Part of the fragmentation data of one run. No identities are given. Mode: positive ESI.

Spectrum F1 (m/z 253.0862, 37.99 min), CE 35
strong (>30%): 151.0842
medium (5-30%): 129.0088 179.1313 185.0353 212.1928 226.1950 235.2431 238.1515 244.9418
weak (<5%): 123.0847 171.1902 207.1354 217.1734 239.0192 244.0448 245.7200

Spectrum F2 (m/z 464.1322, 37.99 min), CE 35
strong (>30%): 195.1417 208.9867 372.8205 390.2585 399.9804 422.7517 436.6574 445.4911 446.3662 447.3232 448.1964
medium (5-30%): 193.2168 226.9954 370.7318 372.1005 394.0485 421.2154 435.9204

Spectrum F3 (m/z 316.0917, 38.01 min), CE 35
strong (>30%): 261.0997 273.1222 279.0137 288.1947 297.8627 300.2805
medium (5-30%): 132.9228 173.1077 189.0620 246.2820 272.2255 274.1486 279.9680 280.8035 285.1591 290.2787 301.2640 302.2980

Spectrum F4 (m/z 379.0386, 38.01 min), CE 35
strong (>30%): 310.0050 310.9708

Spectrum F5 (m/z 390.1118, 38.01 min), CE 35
strong (>30%): 308.0178 372.3338
medium (5-30%): 164.1571 177.9545 272.3302 321.9358 331.0164 340.9201 343.8371 347.1155 349.0554 355.1898 358.2619 362.1061 363.2358 371.3036 374.8950 376.1293

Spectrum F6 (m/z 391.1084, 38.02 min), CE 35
strong (>30%): 149.0989 358.3727 372.2775 373.2751 375.9099
medium (5-30%): 164.1506 308.2654 333.2513 334.0194 334.8996 341.1660 342.9183 344.6797 349.9426 355.2700 359.3044 365.7166 383.2480

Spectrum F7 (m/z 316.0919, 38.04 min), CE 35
strong (>30%): 260.9582 273.0948 297.2445 298.2769
medium (5-30%): 133.1138 205.1609 250.3015 258.9840 270.1307 270.9716 274.8599 280.2170 284.3531 288.0429 294.9559 301.1965
weak (<5%): 287.2962 290.8982

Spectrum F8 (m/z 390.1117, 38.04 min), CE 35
strong (>30%): 307.9899 372.4319
medium (5-30%): 297.9988 305.7752 321.9603 335.0829 343.1588 344.1014 345.3677 346.1403 347.2633 348.9799 354.2881 362.1420 364.9392 375.3547 376.0520 380.9731

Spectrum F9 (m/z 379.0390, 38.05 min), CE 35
strong (>30%): 309.9911 310.9902

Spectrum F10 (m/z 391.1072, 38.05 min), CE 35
strong (>30%): 308.9669 333.9633 349.7669 365.8535 372.1974 373.1608 374.9023 376.0068 376.9630
medium (5-30%): 149.1134 165.9181 195.2318 250.2176 341.2143 346.3713 347.0851 355.2119 361.3165

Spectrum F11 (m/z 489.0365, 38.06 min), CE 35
strong (>30%): 443.0494
medium (5-30%): 370.7356 399.1111 401.1810 442.4385 445.0659 470.4953 471.2707 473.0679
weak (<5%): 267.1722 400.0533 448.0415

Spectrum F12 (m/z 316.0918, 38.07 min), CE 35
strong (>30%): 260.9631 273.0842 292.3185 308.2158
medium (5-30%): 172.8996 191.1597 233.1944 250.2212 259.2562 275.0092 278.8300 283.1246 288.2977 290.8997 299.0827 300.2166 300.9940 306.9071

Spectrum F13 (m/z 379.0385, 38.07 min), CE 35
strong (>30%): 309.9741 310.9878

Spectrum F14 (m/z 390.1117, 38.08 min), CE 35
strong (>30%): 307.9442 372.2225 381.0052
medium (5-30%): 164.0266 244.8944 297.8892 302.0087 318.2134 330.9381 335.0617 344.3437 349.2953 358.3719 361.7002 362.7386 371.0073 375.2997 376.2707

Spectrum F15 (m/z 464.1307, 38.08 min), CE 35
strong (>30%): 193.1350 195.0163 209.0189 422.3526 428.1689 445.6980 446.4466
medium (5-30%): 211.1811 389.7437 398.7078 406.0864 407.0780 408.0231 421.3252 423.2982 436.1869 439.1894 448.2957

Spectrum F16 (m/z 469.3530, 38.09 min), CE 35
strong (>30%): 424.9806 425.9260 428.0397 451.0348 452.9137 453.9474
medium (5-30%): 247.0398 353.0535 355.1664 356.1844 368.2378 374.8997 378.9504 412.5059 423.0303 452.0752 454.9424
weak (<5%): 441.7857

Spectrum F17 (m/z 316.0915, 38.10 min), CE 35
strong (>30%): 261.0598 273.2009 274.2469 298.2468
medium (5-30%): 183.9416 189.2442 192.8610 218.2524 251.1969 257.0753 270.1407 272.1680 275.1135 278.8150 288.3083 297.2322 300.3521 306.8722

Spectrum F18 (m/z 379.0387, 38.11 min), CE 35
strong (>30%): 309.9870 310.9614

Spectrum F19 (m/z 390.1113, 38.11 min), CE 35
strong (>30%): 308.0383 371.3371 372.3548 380.6937
medium (5-30%): 164.0599 261.9287 290.7061 298.0718 322.0322 328.3316 330.7413 343.3339 344.2921 346.0135 361.9020 375.0675 375.9107 381.3023

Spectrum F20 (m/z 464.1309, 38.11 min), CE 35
strong (>30%): 192.9735 195.1184 209.1642 421.6987 423.1494 445.4045 446.2738 449.1764
medium (5-30%): 196.0322 298.0588 308.1012 371.9050 383.2059 408.9633 427.0412 427.9748 436.4090 447.9134

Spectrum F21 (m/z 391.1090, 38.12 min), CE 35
strong (>30%): 309.1078 345.2125 349.8357 372.4397 373.3741
medium (5-30%): 149.1466 264.2648 273.1447 298.9444 301.0007 334.0725 336.1778 344.1721 352.9842 363.1352 366.0828 377.0262 382.3202

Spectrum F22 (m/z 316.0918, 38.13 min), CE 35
strong (>30%): 260.9684 272.9173 297.3149
medium (5-30%): 148.1671 151.0474 190.1662 210.9255 270.3016 272.0864 274.1131 274.9919 278.8895 280.0764 283.2286 287.8146 293.9832 307.1260 308.0080

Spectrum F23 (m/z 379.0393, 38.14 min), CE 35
strong (>30%): 309.9585 310.9731

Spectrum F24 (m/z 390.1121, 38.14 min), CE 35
strong (>30%): 307.9916 362.1486 372.3170
medium (5-30%): 164.1336 165.1362 209.1402 271.0559 272.1404 318.1256 322.0486 329.8744 343.2053 353.2523 354.4118 358.0804 361.0441 362.9416 374.9435

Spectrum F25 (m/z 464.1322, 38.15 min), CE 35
strong (>30%): 193.1010 209.0439 364.6773 423.0970 445.2461 446.0412
medium (5-30%): 194.2047 195.1530 196.0919 208.0598 223.1543 282.0974 372.1874 383.1158 418.0822 419.3911 426.9519 455.9634

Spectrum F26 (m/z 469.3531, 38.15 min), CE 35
strong (>30%): 424.9700 425.9228 452.8915 453.9626
medium (5-30%): 288.0003 304.9506 355.1789 356.1147 378.9242 395.4002 413.0675 427.3307 428.1393 438.4856 450.8254 451.4993 454.9035 459.4248

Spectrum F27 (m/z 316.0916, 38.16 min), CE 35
strong (>30%): 261.1265 273.0082 279.0859 280.2512 297.2138 298.3167
medium (5-30%): 177.0481 211.2022 222.0158 226.9875 250.1974 274.1091 275.1003 287.2238 288.2168 301.0507 303.8376 308.2495

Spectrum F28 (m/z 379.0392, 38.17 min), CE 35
strong (>30%): 309.9695 310.9851

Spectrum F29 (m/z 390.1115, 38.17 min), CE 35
strong (>30%): 308.0035 321.8564 348.7077 372.4325 374.7897
medium (5-30%): 164.1245 165.1699 272.3163 297.1167 309.0489 326.2618 334.2795 335.0920 344.1350 353.9305 362.3097 376.0558 380.8017

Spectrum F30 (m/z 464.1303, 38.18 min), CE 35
strong (>30%): 195.1166 209.2018 364.0369 364.6565 382.6830 423.0367 445.5138 446.2244 447.0497
medium (5-30%): 192.8408 194.0972 196.1461 210.1219 351.9542 427.9281 438.4842 444.2387 455.0397

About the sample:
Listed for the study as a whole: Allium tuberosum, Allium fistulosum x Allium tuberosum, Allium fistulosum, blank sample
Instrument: LTQ-FT (Thermo Fisher Scientific)
This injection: cultivar: Nissatonegi; organism: Allium fistulosum; tissue: leaf
Study: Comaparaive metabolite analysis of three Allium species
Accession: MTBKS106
